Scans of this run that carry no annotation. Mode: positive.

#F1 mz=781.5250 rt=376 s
135.006 20%, 224.037 18%, 248.134 24%, 250.217 16%, 260.020 21%, 288.990 22%, 305.915 17%, 306.894 18%,
330.877 19%, 334.122 12%, 344.837 12%, 353.169 16%, 371.160 34%, 374.187 25%, 374.264 12%, 378.202 15%,
381.122 19%, 412.861 12%, 489.798 12%, 503.254 16%, 542.598 15%, 558.772 16%, 565.128 15%, 578.171 14%,
591.189 10%, 598.207 19%, 693.436 15%, 695.418 19%, 719.323 11%, 721.332 11%, 721.588 13%, 723.723 18%,
765.456 15%, 771.725 17%, 779.335 19%, 781.522 100%

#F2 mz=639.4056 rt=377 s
125.051 2%, 127.036 3%, 141.090 2%, 155.069 4%, 171.063 3%, 184.110 2%, 185.074 3%, 188.065 2%,
198.983 2%, 199.093 4%, 200.098 2%, 215.088 5%, 227.125 2%, 235.055 2%, 243.126 4%, 249.314 2%,
259.118 2%, 262.114 2%, 273.125 2%, 287.148 6%, 290.135 2%, 353.256 2%, 361.192 7%, 365.191 4%,
391.206 2%, 399.234 2%, 440.975 2%, 470.428 2%, 527.690 2%, 553.307 3%, 554.302 2%, 581.128 2%,
591.156 2%, 601.952 2%, 628.858 2%, 639.410 100%

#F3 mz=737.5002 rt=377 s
156.139 18%, 249.984 10%, 269.921 16%, 274.938 9%, 290.919 11%, 302.167 12%, 358.154 9%, 367.290 12%,
371.160 10%, 373.168 9%, 403.165 7%, 440.189 10%, 453.166 8%, 457.170 7%, 469.823 8%, 471.162 8%,
491.205 11%, 494.824 8%, 523.156 11%, 570.288 6%, 573.925 8%, 581.296 10%, 585.271 7%, 589.555 11%,
590.304 8%, 603.379 9%, 622.786 8%, 662.279 6%, 669.439 10%, 671.196 9%, 692.425 8%, 718.913 7%,
729.050 7%, 734.709 7%, 735.832 6%, 737.499 100%

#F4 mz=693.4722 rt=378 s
129.071 3%, 145.078 3%, 184.887 3%, 226.963 5%, 277.935 4%, 288.256 4%, 301.135 4%, 302.146 4%,
322.874 5%, 326.004 3%, 332.229 3%, 337.229 4%, 354.948 4%, 371.166 3%, 385.163 3%, 390.151 3%,
402.945 3%, 405.161 3%, 412.380 3%, 419.149 4%, 419.186 14%, 429.679 3%, 467.811 3%, 501.104 4%,
506.214 3%, 517.621 4%, 526.283 4%, 547.417 3%, 561.042 3%, 577.095 3%, 631.303 4%, 657.279 3%,
658.703 3%, 662.310 3%, 691.461 3%, 693.474 100%

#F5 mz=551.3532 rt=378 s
104.998 3%, 111.041 6%, 112.055 4%, 125.058 4%, 127.035 4%, 139.073 5%, 140.087 4%, 142.054 4%,
152.109 4%, 153.978 3%, 156.073 8%, 157.079 3%, 170.026 3%, 170.096 8%, 171.060 4%, 171.095 5%,
175.109 4%, 199.093 3%, 201.066 4%, 215.091 3%, 262.975 5%, 266.037 4%, 288.148 4%, 316.958 3%,
327.947 4%, 365.210 4%, 365.883 3%, 381.173 4%, 384.885 3%, 425.206 3%, 465.245 18%, 467.234 3%,
479.265 4%, 496.574 4%, 510.194 4%, 551.356 100%

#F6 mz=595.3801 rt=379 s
116.992 4%, 127.031 4%, 142.064 7%, 142.960 4%, 154.801 5%, 156.071 4%, 162.089 4%, 175.808 4%,
188.074 5%, 199.091 5%, 200.107 9%, 202.081 6%, 230.119 5%, 234.025 4%, 238.113 5%, 243.115 6%,
259.132 5%, 303.081 4%, 318.112 4%, 319.163 4%, 327.033 4%, 331.174 6%, 332.193 5%, 382.114 5%,
431.162 5%, 449.200 4%, 469.245 4%, 505.780 4%, 506.895 5%, 509.279 14%, 510.287 12%, 512.120 4%,
564.314 4%, 591.872 5%, 592.036 5%, 595.381 100%

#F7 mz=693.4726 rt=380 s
125.945 15%, 288.924 15%, 300.153 12%, 301.140 48%, 302.139 13%, 321.217 11%, 337.185 12%, 338.894 11%,
347.002 15%, 372.173 16%, 388.188 11%, 395.227 11%, 418.111 12%, 419.190 28%, 420.267 12%, 437.183 14%,
455.406 10%, 467.862 13%, 509.745 10%, 534.778 14%, 545.119 13%, 549.286 12%, 559.253 10%, 568.711 11%,
569.399 10%, 571.072 10%, 589.120 12%, 620.959 15%, 622.378 14%, 623.729 12%, 637.177 10%, 637.358 11%,
653.147 10%, 670.309 18%, 690.305 13%, 693.479 100%

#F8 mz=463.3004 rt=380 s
107.966 7%, 127.035 10%, 156.072 27%, 189.215 8%, 196.152 7%, 243.065 9%, 245.120 11%, 247.889 4%,
280.840 6%, 293.269 11%, 297.133 5%, 305.821 8%, 309.172 8%, 322.317 5%, 326.044 8%, 336.159 19%,
336.305 9%, 337.166 6%, 365.153 10%, 377.197 7%, 383.150 9%, 389.809 8%, 390.018 7%, 394.306 9%,
396.106 8%, 419.185 4%, 420.185 3%, 430.786 5%, 434.433 3%, 463.303 100%

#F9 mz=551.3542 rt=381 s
111.041 4%, 112.080 3%, 117.072 3%, 120.987 4%, 127.034 4%, 135.078 3%, 142.058 5%, 161.019 4%,
171.056 4%, 172.096 3%, 185.079 3%, 188.066 4%, 199.099 4%, 200.102 5%, 215.084 4%, 219.060 3%,
229.106 3%, 237.027 3%, 241.927 4%, 259.106 3%, 287.137 3%, 289.159 3%, 303.140 12%, 305.163 3%,
340.886 3%, 371.156 3%, 381.181 4%, 401.153 3%, 425.212 7%, 450.745 3%, 465.246 9%, 466.252 3%,
485.184 3%, 505.798 3%, 548.493 3%, 551.357 100%

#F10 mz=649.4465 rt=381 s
184.887 13%, 216.912 14%, 224.126 15%, 234.128 15%, 261.129 12%, 301.147 15%, 311.152 11%, 311.292 6%,
313.054 15%, 321.135 15%, 327.937 7%, 332.091 9%, 348.015 20%, 359.198 10%, 365.210 13%, 371.168 15%,
372.169 20%, 379.291 12%, 401.177 10%, 406.817 10%, 429.456 13%, 431.914 13%, 436.297 12%, 443.215 10%,
466.941 5%, 491.703 11%, 491.858 9%, 519.765 9%, 531.818 15%, 543.795 10%, 560.972 10%, 576.005 11%,
605.419 13%, 646.435 13%, 647.476 13%, 649.450 100%

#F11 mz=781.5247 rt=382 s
169.049 34%, 264.928 17%, 292.009 20%, 305.156 34%, 363.773 4%, 371.164 25%, 383.169 17%, 387.134 9%,
407.195 26%, 413.193 29%, 419.174 16%, 419.202 33%, 421.218 36%, 440.164 23%, 445.206 20%, 447.245 16%,
451.147 30%, 472.817 22%, 494.957 33%, 506.312 24%, 513.711 27%, 547.845 19%, 623.347 24%, 625.162 14%,
663.088 24%, 686.290 34%, 691.445 19%, 713.277 9%, 727.605 27%, 779.485 18%, 781.531 100%

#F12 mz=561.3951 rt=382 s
106.031 3%, 182.091 3%, 203.964 2%, 233.094 2%, 243.152 2%, 258.882 3%, 261.132 2%, 280.173 2%,
290.081 2%, 309.770 2%, 311.321 3%, 314.105 3%, 330.671 2%, 345.351 2%, 348.149 2%, 348.844 2%,
371.172 2%, 392.778 2%, 393.210 3%, 399.146 2%, 403.081 2%, 409.069 2%, 413.169 2%, 432.858 2%,
441.238 2%, 449.048 2%, 479.676 2%, 482.680 2%, 493.431 4%, 505.240 3%, 518.350 2%, 551.228 2%,
557.207 2%, 559.149 2%, 559.422 2%, 561.399 100%

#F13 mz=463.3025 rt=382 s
111.035 5%, 127.035 6%, 133.070 6%, 141.055 5%, 156.139 5%, 172.062 5%, 186.086 5%, 188.067 6%,
199.092 6%, 201.128 8%, 218.151 5%, 224.270 6%, 228.937 7%, 243.087 9%, 243.121 5%, 255.206 5%,
264.818 4%, 265.000 5%, 269.003 7%, 275.126 6%, 337.167 11%, 367.324 6%, 371.141 5%, 372.369 7%,
375.174 6%, 378.214 5%, 385.182 6%, 391.206 5%, 393.946 5%, 419.187 6%, 420.185 5%, 437.204 8%,
455.848 6%, 461.288 5%, 461.414 8%, 463.305 100%

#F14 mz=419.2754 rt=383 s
121.099 5%, 207.071 8%, 217.161 5%, 222.140 4%, 238.866 6%, 254.003 7%, 269.866 10%, 290.145 6%,
292.111 6%, 293.135 10%, 294.112 11%, 294.135 6%, 294.176 6%, 308.137 6%, 315.189 8%, 333.170 13%,
339.125 2%, 344.405 7%, 372.761 9%, 374.746 5%, 376.161 2%, 393.812 11%, 397.434 8%, 413.999 5%,
419.278 100%

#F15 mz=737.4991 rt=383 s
211.092 13%, 227.978 14%, 245.068 17%, 248.940 15%, 253.860 6%, 265.959 8%, 284.101 9%, 308.909 11%,
311.001 11%, 341.820 13%, 371.157 11%, 374.134 15%, 375.236 10%, 397.050 14%, 453.293 4%, 474.785 11%,
478.156 6%, 507.716 4%, 517.313 6%, 530.231 10%, 569.276 8%, 586.158 20%, 610.219 10%, 625.247 7%,
649.323 9%, 651.272 12%, 653.356 5%, 656.331 10%, 667.329 4%, 690.384 7%, 701.104 15%, 729.271 13%,
735.827 6%, 737.508 100%

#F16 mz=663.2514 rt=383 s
108.042 45%, 133.063 36%, 137.063 30%, 147.039 47%, 161.100 34%, 187.110 33%, 189.090 100%, 192.951 31%,
248.090 32%, 283.103 36%, 283.126 22%, 301.959 28%, 307.184 39%, 350.791 37%, 353.357 35%, 361.182 25%,
361.219 32%, 362.238 26%, 362.912 33%, 365.198 23%, 371.155 25%, 375.197 31%, 389.839 37%, 392.183 31%,
395.251 28%, 405.177 22%, 434.848 25%, 439.208 30%, 517.327 24%, 518.604 28%, 534.240 23%, 543.220 22%,
550.836 26%, 574.273 33%, 596.389 28%, 623.168 29%

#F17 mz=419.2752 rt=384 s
107.964 10%, 155.069 8%, 157.051 9%, 159.065 13%, 171.058 10%, 177.971 11%, 189.097 11%, 203.050 10%,
228.233 6%, 258.121 12%, 282.885 8%, 293.139 13%, 294.135 4%, 299.189 11%, 309.165 15%, 325.821 9%,
341.177 7%, 341.250 13%, 346.262 4%, 348.131 8%, 363.960 10%, 370.229 6%, 389.075 9%, 389.095 10%,
409.657 6%, 417.013 3%, 417.054 7%, 417.241 8%, 419.274 100%

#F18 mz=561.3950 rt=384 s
133.983 10%, 187.080 9%, 220.935 15%, 221.080 8%, 228.980 6%, 243.087 9%, 251.187 9%, 257.099 9%,
283.934 5%, 316.196 7%, 329.066 7%, 344.006 11%, 345.133 10%, 357.142 12%, 371.169 22%, 374.249 8%,
388.055 10%, 393.195 12%, 402.290 10%, 409.226 8%, 436.955 11%, 472.424 9%, 481.247 11%, 501.064 4%,
501.831 4%, 502.339 10%, 517.321 14%, 518.318 9%, 518.329 8%, 518.348 11%, 518.355 13%, 528.203 4%,
555.236 3%, 558.443 5%, 559.526 8%, 561.398 100%

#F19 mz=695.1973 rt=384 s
97.064 21%, 99.041 9%, 105.035 9%, 106.031 13%, 108.046 9%, 121.026 8%, 121.042 10%, 124.039 21%,
125.038 9%, 125.059 15%, 128.954 8%, 133.029 22%, 139.072 18%, 153.011 8%, 160.071 9%, 184.900 11%,
189.089 31%, 190.090 14%, 202.087 10%, 220.094 8%, 231.090 10%, 248.096 8%, 260.008 8%, 280.120 61%,
281.114 14%, 288.016 9%, 294.110 15%, 315.997 8%, 319.023 9%, 333.040 8%, 365.282 10%, 385.186 9%,
398.079 12%, 400.063 12%, 405.161 9%, 693.477 100%

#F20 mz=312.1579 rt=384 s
98.967 14%, 109.102 44%, 131.085 41%, 144.042 40%, 158.062 21%, 168.080 32%, 173.881 15%, 184.195 11%,
186.074 44%, 193.034 44%, 199.068 33%, 200.065 100%, 210.892 32%, 212.065 38%, 213.069 42%, 214.085 79%,
216.107 41%, 221.133 46%, 225.096 7%, 226.082 76%, 240.077 46%, 240.099 45%, 242.073 30%, 254.088 46%,
268.093 32%, 269.196 42%, 269.970 14%, 284.170 90%, 296.119 34%, 312.161 44%

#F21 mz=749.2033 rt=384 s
106.026 13%, 133.068 13%, 138.057 17%, 211.069 15%, 249.990 14%, 302.094 17%, 303.109 14%, 334.129 46%,
342.417 15%, 351.231 17%, 364.871 17%, 365.141 17%, 371.160 19%, 375.243 15%, 403.301 15%, 420.060 14%,
438.065 100%, 439.077 30%, 440.071 39%, 441.066 19%, 446.240 14%, 447.237 16%, 449.352 20%, 479.123 14%,
487.462 17%, 551.065 15%, 585.344 15%, 660.201 15%, 709.386 47%, 710.340 13%, 710.384 31%, 711.373 42%,
711.457 20%, 712.364 15%, 741.859 15%, 746.490 21%

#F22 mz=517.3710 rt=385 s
147.041 7%, 182.986 10%, 205.045 6%, 222.001 7%, 237.119 10%, 240.246 4%, 241.092 2%, 243.080 9%,
293.088 7%, 308.993 5%, 349.171 6%, 350.187 6%, 371.140 3%, 371.186 6%, 371.251 6%, 406.420 8%,
436.156 5%, 448.356 5%, 464.454 5%, 485.416 7%, 497.603 3%, 515.361 6%, 517.369 100%

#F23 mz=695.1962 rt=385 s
99.082 21%, 123.111 20%, 124.041 43%, 129.982 17%, 133.030 22%, 158.964 21%, 162.053 17%, 178.040 21%,
179.053 17%, 184.132 26%, 187.080 18%, 189.090 38%, 202.086 17%, 225.096 24%, 230.077 23%, 274.759 19%,
280.119 65%, 291.897 22%, 307.159 25%, 311.292 18%, 317.996 19%, 327.187 19%, 343.017 21%, 371.164 31%,
372.180 19%, 390.309 18%, 398.076 20%, 400.885 23%, 421.087 18%, 453.309 18%, 521.122 23%, 524.148 22%,
639.782 19%, 693.355 19%, 693.466 100%, 693.582 22%

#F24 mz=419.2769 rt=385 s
104.899 4%, 107.084 40%, 135.879 41%, 188.982 35%, 189.089 47%, 196.894 29%, 236.966 35%, 282.242 30%,
313.216 38%, 317.354 38%, 334.165 17%, 341.228 31%, 382.137 36%, 417.248 37%, 419.277 100%

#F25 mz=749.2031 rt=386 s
120.985 21%, 226.945 28%, 247.241 33%, 281.157 33%, 319.108 25%, 334.121 26%, 348.286 21%, 350.276 39%,
357.849 25%, 364.844 20%, 371.156 32%, 373.160 24%, 387.216 23%, 422.060 21%, 434.121 38%, 435.100 34%,
438.083 72%, 439.154 24%, 440.066 43%, 474.320 26%, 478.173 21%, 503.839 23%, 511.084 26%, 621.038 22%,
629.718 22%, 631.442 25%, 633.379 26%, 674.298 28%, 675.823 24%, 683.430 24%, 695.365 26%, 696.342 22%,
709.379 100%, 709.428 25%, 711.381 61%, 730.878 27%

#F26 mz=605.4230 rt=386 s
107.959 3%, 120.996 3%, 135.006 3%, 165.103 4%, 184.070 4%, 189.166 3%, 207.154 3%, 246.859 3%,
282.885 3%, 301.133 4%, 315.178 3%, 345.247 4%, 354.176 5%, 361.283 3%, 371.052 3%, 371.171 3%,
376.242 4%, 385.178 3%, 390.123 3%, 401.164 3%, 437.245 2%, 466.064 3%, 478.687 3%, 515.300 3%,
526.538 4%, 533.301 2%, 535.680 3%, 544.807 2%, 578.367 3%, 580.705 2%, 589.675 3%, 591.586 3%,
605.425 100%

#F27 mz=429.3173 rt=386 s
97.104 5%, 147.125 7%, 149.102 5%, 157.078 6%, 158.967 7%, 161.168 4%, 181.120 5%, 191.018 6%,
197.148 7%, 199.051 4%, 215.907 6%, 236.057 5%, 242.098 5%, 242.919 4%, 261.132 6%, 274.825 4%,
275.158 4%, 301.831 5%, 310.184 6%, 311.302 12%, 312.302 4%, 327.259 7%, 356.205 7%, 371.156 4%,
373.841 8%, 375.359 5%, 376.250 5%, 421.210 8%, 423.189 4%, 424.771 3%, 426.697 4%, 427.363 4%,
427.437 4%, 429.320 100%

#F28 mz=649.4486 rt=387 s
165.095 11%, 177.085 15%, 187.069 15%, 273.053 9%, 293.187 11%, 296.869 9%, 301.136 7%, 306.249 16%,
337.949 14%, 350.291 9%, 366.146 10%, 371.169 13%, 372.180 8%, 376.258 15%, 400.905 14%, 421.197 12%,
431.174 16%, 440.159 10%, 446.841 4%, 447.329 18%, 455.121 9%, 471.049 5%, 475.201 10%, 479.235 9%,
484.421 10%, 493.151 8%, 523.278 15%, 537.233 8%, 545.100 7%, 578.319 11%, 589.815 13%, 601.351 9%,
635.962 13%, 643.422 7%, 647.482 12%, 649.452 100%

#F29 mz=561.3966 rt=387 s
135.001 6%, 180.986 9%, 183.086 4%, 223.117 5%, 229.917 6%, 242.163 5%, 261.975 6%, 262.159 6%,
269.816 5%, 283.266 6%, 287.152 5%, 287.206 7%, 293.174 18%, 313.889 6%, 339.238 6%, 355.271 6%,
371.162 4%, 374.183 3%, 407.870 4%, 439.266 7%, 447.771 4%, 470.358 7%, 473.285 6%, 475.257 5%,
493.315 5%, 502.312 4%, 517.331 4%, 524.818 6%, 526.045 6%, 547.095 5%, 559.318 5%, 561.396 100%

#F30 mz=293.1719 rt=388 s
99.047 33%, 105.035 26%, 105.071 21%, 115.052 25%, 129.069 22%, 133.063 21%, 141.064 22%, 154.076 24%,
156.086 31%, 165.068 31%, 167.084 24%, 167.127 24%, 169.067 34%, 171.074 26%, 172.114 22%, 178.076 31%,
179.079 26%, 180.101 24%, 181.066 29%, 182.080 28%, 186.106 19%, 193.100 26%, 194.067 28%, 195.088 25%,
197.092 24%, 207.079 21%, 210.072 100%, 211.077 24%, 211.110 34%, 216.171 23%, 225.087 37%, 239.080 19%,
250.050 23%, 252.080 77%, 267.099 83%, 268.106 18%

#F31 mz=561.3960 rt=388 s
99.038 3%, 107.984 4%, 116.975 3%, 133.111 3%, 140.083 2%, 161.886 3%, 181.052 3%, 201.190 3%,
210.135 3%, 227.119 3%, 229.051 2%, 233.090 2%, 281.300 3%, 289.152 3%, 289.206 3%, 291.152 2%,
293.172 54%, 294.179 9%, 295.178 4%, 314.814 3%, 347.766 3%, 350.187 2%, 350.992 3%, 401.180 3%,
404.060 3%, 407.343 3%, 419.186 3%, 471.550 3%, 477.198 4%, 501.277 3%, 508.697 3%, 537.408 3%,
544.997 3%, 553.730 3%, 559.513 3%, 561.398 100%

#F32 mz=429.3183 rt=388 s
138.982 12%, 146.099 17%, 172.117 9%, 187.112 9%, 203.075 15%, 220.222 13%, 221.005 5%, 236.956 12%,
255.970 14%, 280.050 15%, 281.771 4%, 282.921 17%, 293.173 12%, 294.876 11%, 297.092 9%, 303.184 9%,
304.888 12%, 309.136 5%, 311.291 23%, 311.759 5%, 312.287 15%, 313.299 12%, 324.191 10%, 324.310 15%,
327.054 12%, 343.124 15%, 361.908 12%, 371.152 6%, 423.455 12%, 427.433 7%, 427.775 4%, 429.319 100%

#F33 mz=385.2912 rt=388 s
108.081 14%, 132.955 10%, 137.858 10%, 142.085 12%, 156.089 8%, 159.965 5%, 163.043 9%, 216.138 7%,
217.120 10%, 247.022 10%, 255.037 13%, 267.155 10%, 278.250 13%, 305.859 6%, 327.140 9%, 345.188 15%,
385.292 100%

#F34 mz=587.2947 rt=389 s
127.145 23%, 140.894 18%, 154.145 14%, 181.844 29%, 191.070 23%, 286.899 18%, 293.173 100%, 294.174 22%,
297.074 7%, 305.121 33%, 307.720 19%, 309.140 20%, 311.180 17%, 317.115 25%, 319.233 24%, 333.180 14%,
339.216 22%, 341.158 28%, 346.817 22%, 371.171 21%, 375.000 21%, 385.131 22%, 395.159 16%, 413.974 10%,
433.396 14%, 436.950 6%, 439.708 15%, 440.284 13%, 456.697 21%, 462.693 15%, 543.233 24%, 555.385 14%,
579.334 15%, 585.338 7%, 585.420 14%

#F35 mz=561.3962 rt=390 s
101.129 14%, 108.043 13%, 169.977 13%, 177.076 14%, 181.039 10%, 189.088 18%, 215.071 15%, 219.136 20%,
244.155 8%, 247.143 19%, 259.035 18%, 281.296 13%, 285.239 11%, 286.697 16%, 289.233 13%, 293.171 28%,
294.182 23%, 340.213 15%, 357.148 19%, 359.205 15%, 429.274 8%, 442.308 10%, 450.216 13%, 472.293 13%,
485.323 10%, 496.063 14%, 500.297 16%, 540.721 5%, 543.209 2%, 557.685 13%, 561.400 100%

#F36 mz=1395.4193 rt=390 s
97.063 6%, 108.044 100%, 109.046 8%, 125.059 11%, 126.056 8%, 157.086 5%, 189.091 56%, 190.094 7%,
250.107 9%, 282.135 56%, 283.137 10%

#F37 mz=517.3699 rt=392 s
133.072 10%, 156.076 15%, 189.093 14%, 190.092 9%, 226.960 9%, 230.140 7%, 235.962 9%, 236.206 8%,
246.984 8%, 249.034 7%, 249.156 7%, 251.102 9%, 275.194 11%, 281.056 11%, 292.866 6%, 301.171 9%,
322.027 8%, 335.117 9%, 344.253 10%, 351.898 10%, 352.276 7%, 353.240 15%, 361.427 11%, 367.331 8%,
371.815 7%, 372.241 7%, 389.219 9%, 392.276 5%, 399.337 12%, 402.046 8%, 405.802 7%, 416.968 7%,
421.230 13%, 430.079 8%, 447.303 6%, 517.377 100%

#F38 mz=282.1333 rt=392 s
95.085 54%, 97.063 39%, 108.043 100%, 108.146 20%, 109.100 39%, 126.052 53%, 166.081 37%, 168.928 37%,
171.032 5%

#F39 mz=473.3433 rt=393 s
105.071 8%, 107.082 7%, 113.062 6%, 133.065 8%, 162.063 1%, 172.111 7%, 178.119 5%, 179.063 7%,
191.106 3%, 192.948 12%, 207.054 7%, 241.176 6%, 255.123 5%, 265.151 6%, 270.313 8%, 297.802 8%,
299.181 5%, 351.854 6%, 361.064 6%, 365.107 8%, 383.219 7%, 395.290 9%, 428.368 5%, 431.765 5%,
443.343 11%, 465.244 7%, 470.530 6%, 471.057 3%, 473.343 100%

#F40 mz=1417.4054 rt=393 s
108.045 13%, 140.066 11%, 165.049 9%, 211.075 8%, 212.079 10%, 225.284 9%, 250.100 8%, 251.118 7%,
260.123 7%, 272.080 11%, 282.133 13%, 297.857 7%, 301.672 8%, 304.115 61%, 305.114 17%, 322.113 8%,
343.208 8%, 372.168 9%, 420.057 9%, 420.115 8%, 438.073 100%, 439.074 22%, 440.073 45%, 441.509 7%,
442.075 8%, 453.954 10%, 468.129 7%, 507.863 7%, 719.198 17%, 721.188 14%, 722.201 14%, 723.203 14%,
777.935 8%, 955.754 8%, 963.349 8%, 1377.544 10%

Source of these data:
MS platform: maXis
Study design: Spectral library of NIH Natural Product Library compounds, each acquired as a single pure compound at 10 µM in methanol by LC-MS/MS. There is no biological comparison; the runs serve as reference spectra.
Run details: run type: standard; material: natural product library compound MLS001140934; method: Bruker maXis qTOF, positive ESI, C18 reversed phase LC-MS/MS
Dataset: NIH Natural Products Library
